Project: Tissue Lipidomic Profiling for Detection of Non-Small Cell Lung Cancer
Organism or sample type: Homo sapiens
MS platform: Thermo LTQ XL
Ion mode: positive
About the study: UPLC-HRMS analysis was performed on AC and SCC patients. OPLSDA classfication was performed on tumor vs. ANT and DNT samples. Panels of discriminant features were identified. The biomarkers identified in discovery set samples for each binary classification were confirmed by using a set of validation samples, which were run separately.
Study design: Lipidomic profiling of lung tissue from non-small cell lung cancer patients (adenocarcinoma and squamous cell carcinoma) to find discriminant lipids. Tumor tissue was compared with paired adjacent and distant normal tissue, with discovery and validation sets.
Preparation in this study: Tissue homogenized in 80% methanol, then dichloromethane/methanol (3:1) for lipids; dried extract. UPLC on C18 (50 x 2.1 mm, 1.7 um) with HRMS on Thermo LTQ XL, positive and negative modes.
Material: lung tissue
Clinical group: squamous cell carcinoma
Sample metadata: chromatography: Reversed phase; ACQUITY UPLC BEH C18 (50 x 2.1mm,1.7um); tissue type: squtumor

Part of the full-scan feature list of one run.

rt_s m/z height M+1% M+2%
48 149.023 7.0e6 - -
48 597.339 6.8e6 27 -
48 278.248 6.4e6 16 -
48 279.232 4.6e6 - -
48 620.436 4.3e6 - -
48 422.326 4.0e6 27 -
48 279.159 3.8e6 - -
48 329.316 3.6e6 - -
48 341.316 3.5e6 - -
48 492.308 3.1e6 - -
48 522.282 3.0e6 - -
48 493.313 2.5e6 - -
48 466.352 2.1e6 - -
48 354.311 2.0e6 - -
48 473.250 1.9e6 - -
48 597.304 1.7e6 - -
48 170.066 1.7e6 - -
48 258.279 1.5e6 - -
48 528.410 1.4e6 - -
48 314.341 1.2e6 - -
48 408.287 1.1e6 - -
48 557.285 8.3e5 - -
48 369.348 7.9e5 - -
50 564.248 3.9e6 - -
50 449.287 3.7e6 - -
50 405.261 3.7e6 - -
50 516.306 3.4e6 - -
50 572.298 3.2e6 - -
50 590.322 3.2e6 - -
50 506.264 3.1e6 - -
50 268.263 2.6e6 - -
50 548.275 2.6e6 - -
50 390.337 2.4e6 - -
50 286.274 2.1e6 - -
50 484.384 2.1e6 - -
50 151.035 2.0e6 - -
50 354.336 1.8e6 - -
50 205.086 1.8e6 - -
50 428.336 1.6e6 - -
50 810.556 1.6e6 - -
50 489.227 1.5e6 - -
50 261.221 1.4e6 - -
50 630.478 1.4e6 - -
50 490.291 1.4e6 - -
50 371.326 1.2e6 - -
50 392.315 1.2e6 - -
50 260.172 1.1e6 - -
50 504.316 9.9e5 - -
50 332.331 9.4e5 - -
50 200.201 8.4e5 - -
50 297.242 8.2e5 - -
51 532.279 7.7e6 35 -
51 363.289 5.3e6 26 -
51 383.279 5.0e6 27 59
51 678.478 4.1e6 33 -
51 548.298 3.4e6 - -
51 623.318 3.4e6 - -
51 288.199 3.2e6 - -
51 386.326 3.0e6 - -
51 1087.672 2.9e6 68 34
51 722.505 2.3e6 46 -
51 718.451 2.2e6 - -
51 766.530 2.1e6 - -
51 227.128 1.8e6 - -
51 699.407 1.8e6 - -
51 266.284 1.7e6 - -
51 209.081 1.7e6 - -
51 743.433 1.6e6 - -
51 440.358 1.5e6 - -
51 605.307 1.5e6 - -
51 542.426 1.5e6 - -
51 586.452 1.3e6 - -
51 308.294 1.2e6 - -
51 406.329 1.2e6 - -
51 366.336 1.1e6 - -
51 211.093 8.3e5 - -
51 352.306 6.9e5 - -
51 110.072 5.9e5 - -
53 524.275 7.1e6 23 -
53 540.248 6.9e6 37 -
53 1063.671 4.1e6 50 -
53 634.452 3.9e6 47 -
53 1045.624 3.9e6 56 -
53 1021.624 3.5e6 46 -
53 1003.577 3.5e6 74 -
53 611.355 3.2e6 - -
53 452.277 3.1e6 - -
53 263.237 3.0e6 - -
53 492.368 2.7e6 - -
53 343.332 2.5e6 - -
53 572.335 2.4e6 - -
53 655.381 2.3e6 - -
53 1027.575 1.9e6 - -
53 554.287 1.4e6 - -
53 130.083 1.3e6 - -
53 651.407 1.1e6 - -
53 581.562 8.6e5 - -
53 512.335 8.1e5 - -
53 245.226 7.7e5 - -
55 597.556 7.6e6 36 -
55 468.368 7.1e6 31 -
55 590.426 4.5e6 43 -
55 608.311 4.1e6 39 -
55 595.540 3.8e6 47 -
55 530.288 3.7e6 46 -
55 389.305 2.8e6 - -
55 339.300 2.2e6 - -
55 649.333 2.2e6 - -
55 694.450 1.7e6 - -
55 418.389 1.7e6 - -
55 520.287 1.2e6 - -
55 341.305 1.1e6 - -
55 142.086 8.4e5 - -
55 520.015 8.0e5 - -
55 146.980 7.4e5 - -
57 555.292 4.0e6 33 -
57 219.174 3.4e6 - -
57 502.373 3.3e6 45 -
57 574.314 3.3e6 - -
57 252.268 3.2e6 - -
57 387.289 2.9e6 - -
57 523.303 2.1e6 - -
57 592.337 2.0e6 - -
57 714.493 2.0e6 - -
57 498.282 1.7e6 - -
57 479.261 1.6e6 - -
57 686.462 1.3e6 - -
57 264.268 1.1e6 - -
57 1071.636 8.1e5 - -
58 508.340 7.3e6 37 -
58 400.377 6.4e6 21 -
58 581.308 4.8e6 - -
58 599.319 3.5e6 37 -
58 573.303 3.3e6 - -
58 458.347 2.2e6 - -
58 732.546 1.9e6 - -
58 412.342 1.7e6 - -
58 566.265 1.4e6 - -
60 342.336 6.0e6 - -
60 644.493 4.1e6 29 -
60 511.303 3.9e6 23 -
60 313.273 2.7e6 31 -
60 688.520 2.6e6 - -
60 610.326 2.5e6 - -
60 485.288 2.2e6 48 -
60 365.305 1.1e6 - -
60 357.346 9.9e5 - -
60 100.084 9.1e5 - -
62 556.441 5.8e6 24 -
62 600.467 3.9e6 48 -
62 895.674 2.6e6 53 -
62 1065.686 2.6e6 56 -
62 493.292 2.1e6 - -
62 594.353 2.0e6 - -
62 670.451 2.0e6 - -
62 371.101 1.7e6 - -
62 438.357 1.7e6 - -
62 350.316 1.5e6 - -
62 228.232 1.3e6 - -
62 621.397 1.2e6 - -
62 297.082 1.0e6 - -
62 252.232 8.5e5 - -
65 512.415 5.2e6 25 -
65 478.329 4.3e6 33 -
65 1067.701 4.0e6 59 -
65 1041.683 3.6e6 72 -
65 921.689 3.2e6 46 -
65 496.045 2.5e6 - -
65 463.130 2.4e6 - -
65 1023.640 1.8e6 - -
65 1029.627 1.4e6 - -
65 679.405 1.3e6 - -
65 445.119 1.1e6 - -
65 399.358 1.1e6 - -
65 524.332 9.3e5 - -
65 185.057 8.4e5 - -
65 184.068 8.0e5 - -
65 705.420 7.4e5 - -
66 468.389 5.1e6 30 -
66 368.352 4.9e6 30 -
66 124.083 4.3e6 - -
66 1039.670 4.0e6 68 -
66 1013.652 3.3e6 - -
66 1025.655 3.1e6 58 23
66 1015.669 3.1e6 70 -
66 504.345 2.8e6 50 -
66 125.000 2.7e6 - -
66 1051.671 2.1e6 - -
66 997.624 2.0e6 - -
66 522.303 2.0e6 - -
66 113.075 1.9e6 - -
66 1093.716 1.6e6 - -
66 522.680 1.4e6 - -
66 947.706 1.4e6 - -
66 533.343 1.3e6 - -
66 1016.166 1.2e6 179 -
66 124.334 1.1e6 - -
66 110.295 9.5e5 - -
66 658.509 9.0e5 - -
66 489.318 8.5e5 - -
66 521.512 8.0e5 - -
66 130.837 6.4e5 - -
68 975.638 6.2e6 53 -
68 424.363 4.8e6 23 -
68 949.624 3.8e6 38 -
68 130.587 2.2e6 - -
68 594.376 2.2e6 - -
68 502.389 2.2e6 33 -
68 496.031 2.0e6 - -
68 128.071 1.9e6 - -
68 696.466 1.2e6 - -
68 554.392 1.1e6 - -
68 312.326 1.1e6 - -
68 314.305 1.1e6 - -
68 159.042 1.1e6 - -
68 550.351 1.0e6 - -
68 269.211 8.0e5 - -
68 376.332 7.4e5 - -
70 380.336 3.0e6 - -
70 1001.653 2.6e6 68 -
70 1069.717 2.1e6 - -
70 436.282 2.0e6 - -
70 933.593 1.5e6 - -
70 570.457 1.5e6 - -
70 674.462 1.4e6 - -
70 476.275 1.1e6 - -
72 286.310 7.4e6 19 -
72 352.321 6.2e6 28 -
72 496.399 5.6e6 36 -
72 254.248 5.5e6 14 -
72 324.289 3.3e6 26 -
72 319.284 2.5e6 - -
72 598.387 2.4e6 41 -
72 526.431 2.3e6 32 -
72 104.107 2.1e6 - -
72 363.310 1.8e6 - -
72 308.168 1.7e6 - -
72 462.297 1.6e6 - -
72 336.310 1.5e6 - -
72 316.230 1.3e6 - -
72 614.482 1.1e6 - -
72 468.325 8.5e5 - -
72 622.407 7.8e5 - -
72 630.618 6.9e5 - -
72 297.242 6.2e5 - -
72 429.319 4.9e5 - -
73 534.451 4.8e6 41 -
73 409.271 2.3e6 - -
73 482.405 2.1e6 40 -
73 1001.693 9.6e5 - -
73 660.423 9.2e5 - -
73 374.303 7.7e5 - -
75 531.274 3.0e6 - -
75 438.378 2.4e6 30 -
75 600.350 2.0e6 - -
75 458.383 1.6e6 - -
75 275.258 1.5e6 - -
75 132.077 5.6e5 - -
75 1003.704 5.1e5 - -
77 411.287 3.0e6 23 -
77 402.394 2.8e6 23 -
77 306.279 2.8e6 - -
77 565.313 2.8e6 - -
77 623.316 2.7e6 - -
77 618.360 1.4e6 - -
77 460.279 1.3e6 - -
77 330.300 1.3e6 - -
77 350.305 6.5e5 - -
77 214.180 6.0e5 - -
77 142.123 5.7e5 - -
77 156.138 5.6e5 - -
79 533.431 5.1e6 31 -
79 536.371 4.7e6 28 -
79 245.226 3.2e6 - -
79 1038.625 2.9e6 61 -
79 875.587 1.4e6 - -
79 394.352 1.3e6 - -
79 198.185 1.2e6 - -
79 326.378 1.2e6 - -
79 294.279 1.1e6 - -
79 552.329 9.6e5 - -
79 437.302 8.6e5 - -
79 367.321 7.1e5 - -
79 344.316 6.5e5 - -
80 468.308 6.0e6 27 -
80 151.061 2.1e6 - -
80 369.384 2.1e6 - -
80 330.246 1.9e6 - -
80 650.438 1.9e6 33 -
80 346.277 1.8e6 - -
80 532.376 1.5e6 - -
80 585.270 1.2e6 - -
80 268.263 8.1e5 - -
80 146.081 5.8e5 - -
80 117.074 5.5e5 - -
80 364.215 5.5e5 - -
80 170.117 5.2e5 - -
82 440.315 5.2e6 34 -
82 513.318 3.1e6 32 -
82 532.340 2.6e6 - -
82 107.092 2.1e6 - -
82 495.308 1.8e6 - -
82 556.396 1.2e6 - -
82 855.738 1.1e6 - -
82 369.299 1.0e6 - -
82 716.551 9.5e5 - -
82 477.296 9.2e5 - -
82 760.577 7.5e5 - -
82 555.361 7.3e5 - -
82 476.408 6.7e5 - -
84 312.235 4.2e6 20 -
84 466.389 3.7e6 40 -
84 301.293 2.8e6 - -
84 534.391 2.3e6 - -
84 466.330 2.2e6 - -
84 450.355 1.7e6 - -
84 428.335 1.6e6 - -
84 453.325 1.3e6 - -
84 881.754 9.5e5 - -
84 673.528 8.9e5 - -
84 113.596 8.4e5 - -
84 315.345 7.9e5 - -
84 297.261 7.8e5 - -
84 134.071 5.7e5 - -
84 111.056 5.1e5 - -
86 371.101 6.6e6 36 -
86 600.402 6.1e6 37 -
86 354.336 6.0e6 20 -
86 370.368 4.6e6 26 -
86 494.360 3.0e6 20 -
86 490.328 3.0e6 - -
86 336.326 2.8e6 27 -
86 530.421 2.6e6 31 -
86 628.499 2.3e6 51 -
86 376.319 2.2e6 - -
86 878.538 1.7e6 54 -
86 223.063 1.2e6 - -
86 672.525 1.1e6 - -
86 365.105 1.1e6 - -
86 538.150 7.4e5 - -
86 904.552 7.1e5 - -
86 122.071 6.1e5 - -
86 227.070 5.5e5 - -
87 584.473 2.2e6 25 -
87 396.384 1.5e6 - -
87 385.378 1.2e6 - -
87 388.393 9.7e5 - -
87 172.206 6.8e5 - -
89 460.415 7.1e6 39 -
89 297.290 3.3e6 - -
89 316.321 1.2e6 - -
89 435.286 8.4e5 - -
91 537.535 6.8e6 - -
91 314.341 4.5e6 - -
91 270.315 3.5e6 20 -
91 562.327 2.9e6 25 -
91 131.091 2.2e6 - -
91 540.447 2.2e6 - -
91 1019.703 2.2e6 65 -
91 561.535 1.7e6 36 -
91 1045.718 1.6e6 49 -
91 951.735 1.6e6 - -
91 977.752 1.4e6 - -
91 338.251 1.3e6 - -
91 421.271 1.2e6 - -
91 378.347 1.2e6 - -
91 492.404 8.7e5 - -
91 444.383 8.3e5 - -
91 427.390 8.0e5 - -
91 545.403 7.6e5 - -
91 372.347 6.4e5 - -
91 622.407 6.1e5 - -
91 131.341 5.6e5 - -
93 452.313 6.0e6 26 -
93 524.413 4.5e6 - -
93 358.277 2.6e6 21 -
93 496.419 1.8e6 48 -
93 384.293 1.8e6 - -
93 128.071 1.7e6 - -
93 501.376 1.3e6 - -
93 384.394 1.2e6 - -
93 698.482 8.4e5 - -
93 561.376 5.9e5 - -
93 331.340 5.6e5 - -
94 524.319 1.6e6 - -
94 366.231 1.4e6 - -
94 457.350 1.4e6 - -
94 505.309 1.1e6 - -
94 626.417 9.5e5 - -
94 443.420 9.3e5 - -
94 469.436 8.3e5 - -
96 228.196 3.9e6 15 -
96 132.102 3.2e6 - -
96 1031.699 2.7e6 44 21
96 304.261 2.0e6 - -
96 452.393 1.7e6 - -
96 919.614 1.3e6 - -
96 240.232 9.7e5 - -
96 410.410 9.0e5 - -
96 1099.764 8.3e5 - -
